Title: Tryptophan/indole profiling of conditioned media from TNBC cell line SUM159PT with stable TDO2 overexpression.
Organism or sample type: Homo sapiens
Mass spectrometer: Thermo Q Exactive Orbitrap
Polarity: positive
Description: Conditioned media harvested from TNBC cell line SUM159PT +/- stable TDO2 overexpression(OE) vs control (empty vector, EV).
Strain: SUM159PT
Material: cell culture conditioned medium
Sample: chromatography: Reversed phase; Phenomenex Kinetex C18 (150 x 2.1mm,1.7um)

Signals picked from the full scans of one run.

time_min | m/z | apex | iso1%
3.71 | 259.915 | 1.4e4 | -
3.71 | 88.112 | 1.4e4 | -
3.71 | 162.907 | 1.3e4 | -
3.71 | 88.076 | 1.3e4 | -
3.71 | 234.894 | 1.2e4 | -
3.71 | 153.139 | 1.2e4 | -
3.71 | 447.904 | 1.2e4 | -
3.71 | 301.900 | 1.0e4 | -
3.71 | 105.954 | 1.0e4 | -
3.71 | 79.990 | 9.0e3 | -
3.71 | 230.894 | 6.4e3 | -
3.71 | 278.965 | 5.9e3 | -
3.71 | 87.055 | 5.9e3 | -
3.71 | 260.932 | 5.9e3 | -
3.71 | 90.091 | 5.2e3 | -
3.71 | 194.118 | 5.2e3 | -
3.71 | 258.899 | 5.2e3 | -
3.71 | 192.944 | 4.7e3 | -
3.71 | 298.881 | 4.4e3 | -
3.71 | 164.128 | 4.3e3 | -
3.71 | 303.897 | 3.6e3 | -
3.71 | 834.523 | 3.4e3 | -
3.72 | 145.170 | 4.3e5 | -
3.72 | 90.977 | 4.1e5 | 1
3.72 | 100.112 | 2.1e5 | -
3.72 | 117.138 | 1.0e5 | -
3.72 | 173.201 | 7.1e4 | -
3.72 | 93.602 | 5.5e4 | -
3.72 | 114.115 | 3.8e4 | -
3.72 | 128.143 | 1.7e4 | -
3.72 | 171.185 | 1.6e4 | -
3.73 | 68.992 | 9.4e4 | -
3.73 | 72.081 | 2.3e4 | -
3.73 | 334.910 | 1.8e5 | -
3.73 | 357.876 | 1.0e5 | -
3.74 | 202.996 | 6.5e4 | -
3.75 | 125.972 | 2.5e5 | -
3.75 | 289.888 | 2.4e5 | -
3.75 | 786.600 | 2.3e5 | -
3.75 | 734.568 | 2.1e5 | -
3.75 | 114.518 | 1.7e5 | -
3.75 | 230.005 | 1.6e5 | -
3.75 | 173.067 | 1.3e5 | -
3.75 | 184.010 | 1.0e5 | -
3.75 | 138.990 | 9.0e4 | -
3.75 | 124.964 | 8.4e4 | -
3.75 | 244.997 | 7.1e4 | -
3.75 | 182.022 | 5.8e5 | -
3.75 | 164.067 | 5.8e5 | 16
3.75 | 114.558 | 5.7e5 | -
3.75 | 312.942 | 5.1e5 | -
3.75 | 188.978 | 4.5e5 | -
3.75 | 94.547 | 4.5e5 | -
3.75 | 134.530 | 4.2e5 | -
3.75 | 217.979 | 4.2e5 | -
3.75 | 327.918 | 4.1e5 | -
3.75 | 143.959 | 3.6e5 | -
3.75 | 174.999 | 3.4e5 | -
3.75 | 332.910 | 3.3e5 | 25
3.75 | 137.998 | 3.3e5 | -
3.75 | 331.912 | 3.1e5 | -
3.75 | 145.980 | 3.1e5 | -
3.75 | 102.532 | 3.1e5 | -
3.75 | 142.991 | 3.1e5 | -
3.75 | 336.909 | 2.8e5 | -
3.75 | 184.017 | 2.6e5 | -
3.75 | 92.503 | 2.5e5 | -
3.75 | 167.986 | 2.5e5 | -
3.75 | 118.028 | 2.3e5 | -
3.75 | 227.009 | 2.0e5 | -
3.75 | 125.038 | 2.0e5 | -
3.75 | 134.032 | 2.0e5 | -
3.75 | 338.906 | 1.9e5 | -
3.75 | 340.905 | 1.8e5 | -
3.75 | 760.584 | 1.7e5 | 59
3.75 | 192.061 | 1.6e5 | -
3.75 | 124.543 | 1.5e5 | -
3.75 | 286.891 | 1.5e5 | -
3.75 | 187.007 | 1.4e5 | -
3.75 | 138.541 | 1.3e5 | -
3.75 | 145.954 | 1.2e5 | -
3.75 | 162.993 | 1.1e5 | -
3.75 | 115.557 | 1.1e5 | -
3.75 | 153.033 | 1.0e5 | -
3.75 | 187.981 | 1.0e5 | -
3.76 | 102.509 | 5.8e5 | -
3.76 | 132.032 | 5.0e5 | -
3.76 | 94.545 | 5.0e5 | -
3.76 | 420.763 | 4.9e5 | 40
3.76 | 110.013 | 4.7e5 | -
3.76 | 204.020 | 4.6e5 | -
3.76 | 219.032 | 4.4e5 | -
3.76 | 171.985 | 4.4e5 | -
3.76 | 443.718 | 4.4e5 | 38
3.76 | 91.006 | 4.3e5 | -
3.76 | 104.030 | 4.2e5 | -
3.76 | 211.010 | 4.2e5 | -
3.76 | 100.956 | 3.1e5 | -
3.76 | 73.532 | 3.0e5 | -
3.76 | 173.982 | 3.0e5 | -
